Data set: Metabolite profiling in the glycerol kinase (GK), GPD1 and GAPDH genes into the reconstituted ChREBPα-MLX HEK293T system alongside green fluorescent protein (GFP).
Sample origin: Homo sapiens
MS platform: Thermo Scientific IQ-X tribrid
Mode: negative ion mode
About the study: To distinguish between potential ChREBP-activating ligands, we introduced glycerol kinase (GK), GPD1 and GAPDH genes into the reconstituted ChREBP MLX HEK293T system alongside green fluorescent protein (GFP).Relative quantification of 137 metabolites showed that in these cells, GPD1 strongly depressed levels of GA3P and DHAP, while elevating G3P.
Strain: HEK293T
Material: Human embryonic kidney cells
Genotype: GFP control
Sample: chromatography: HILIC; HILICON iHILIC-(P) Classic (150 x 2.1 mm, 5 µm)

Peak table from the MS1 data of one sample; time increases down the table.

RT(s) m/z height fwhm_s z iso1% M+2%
416 771.061 2.2e4 7 - - -
416 374.037 2.1e4 7 - - -
416 646.047 2.1e4 7 - - -
416 124.373 1.8e4 7 - - -
416 418.096 1.6e4 9 - - -
416 263.071 1.6e4 11 - - -
416 123.643 1.5e4 7 - - -
416 111.947 1.5e4 8 - - -
416 503.044 1.4e4 6 - - -
416 896.077 1.3e4 6 - - -
418 90.028 1.8e5 6 - - -
418 307.060 8.6e4 9 1 7 -
418 378.097 5.2e4 10 - - -
418 241.012 3.9e4 9 - - -
418 304.071 3.6e4 14 - - -
418 364.092 3.1e4 15 1 14 -
418 662.021 1.7e4 10 - - -
419 124.003 9.1e4 7 - - -
419 164.000 4.0e4 10 - - -
419 305.104 3.6e4 12 - - -
419 324.087 3.0e4 7 - - -
419 244.098 2.1e4 6 - - -
421 306.100 1.6e5 9 1 10 -
421 245.095 1.0e5 7 - - -
421 250.039 2.4e4 9 - - -
421 265.047 2.1e4 10 - - -
422 322.095 1.9e5 7 1 13 -
422 72.009 1.6e5 10 - - -
422 382.104 1.3e5 7 - - -
422 267.065 1.1e5 7 1 7 -
422 129.019 8.1e4 7 - - -
422 399.095 6.6e4 6 - - -
422 159.030 5.7e4 7 - - -
422 321.098 4.7e4 7 - - -
422 299.024 3.0e4 9 - - -
422 160.061 2.9e4 25 - - -
422 99.009 2.3e4 13 - - -
422 247.093 2.2e4 9 - - -
422 281.021 2.1e4 7 - - -
422 188.056 2.1e4 10 - - -
422 443.121 1.9e4 7 - - -
422 398.098 1.7e4 6 - - -
422 156.007 1.4e4 7 - - -
422 140.033 1.4e4 7 - - -
424 383.114 1.1e5 8 1 16 -
424 413.110 8.0e4 6 - - -
424 250.093 5.8e4 8 - - -
424 508.128 5.0e4 7 1 20 -
424 328.125 3.8e4 8 - - -
424 297.076 3.6e4 9 - - -
424 280.104 2.2e4 21 - - -
424 336.110 2.1e4 6 - - -
424 234.044 2.1e4 7 - - -
424 279.065 1.9e4 8 - - -
424 189.077 1.9e4 9 - - -
424 431.091 1.8e4 15 - - -
424 412.114 1.8e4 6 - - -
424 153.067 1.5e4 14 - - -
424 275.065 1.4e4 6 - - -
425 245.043 2.0e5 8 1 8 34
425 397.116 1.4e5 8 1 15 -
425 202.018 1.0e5 8 - - -
425 188.067 5.0e4 8 - - -
425 119.035 5.0e4 20 - - -
425 427.126 4.6e4 12 1 15 -
425 263.016 4.5e4 11 - - -
425 396.119 4.1e4 8 - - -
425 145.014 3.5e4 8 - - -
425 287.037 3.3e4 11 - - -
425 86.025 3.0e4 11 - - -
425 194.049 3.0e4 8 - - -
425 209.066 2.9e4 9 - - -
425 202.035 2.0e4 12 - - -
425 193.035 2.0e4 12 - - -
425 232.082 1.8e4 8 - - -
425 219.026 1.6e4 8 - - -
425 334.081 1.4e4 9 - - -
427 220.028 1.2e5 8 1 7 5
427 200.056 1.1e5 8 1 7 -
427 243.027 5.2e4 9 - - -
427 120.012 4.8e4 8 - - -
427 204.033 3.9e4 8 - - -
427 140.996 2.6e4 22 - - -
427 186.041 2.5e4 9 - - -
427 376.136 2.3e4 8 - - -
427 218.067 2.1e4 8 - - -
427 300.119 1.7e4 15 - - -
428 166.054 4.0e4 21 - - -
428 430.230 2.2e4 9 - - -
428 215.043 1.9e4 8 - - -
428 215.045 1.6e4 9 - - -
428 125.024 1.5e4 22 - - -
428 141.049 1.4e4 12 - - -
430 237.055 8.8e4 11 1 6 -
430 267.072 7.9e4 11 1 11 -
430 175.061 6.3e4 8 - - -
430 347.075 5.4e4 15 - - -
430 311.099 2.8e4 8 - - -
430 436.113 2.6e4 9 - - -
430 283.030 2.5e4 15 - - -
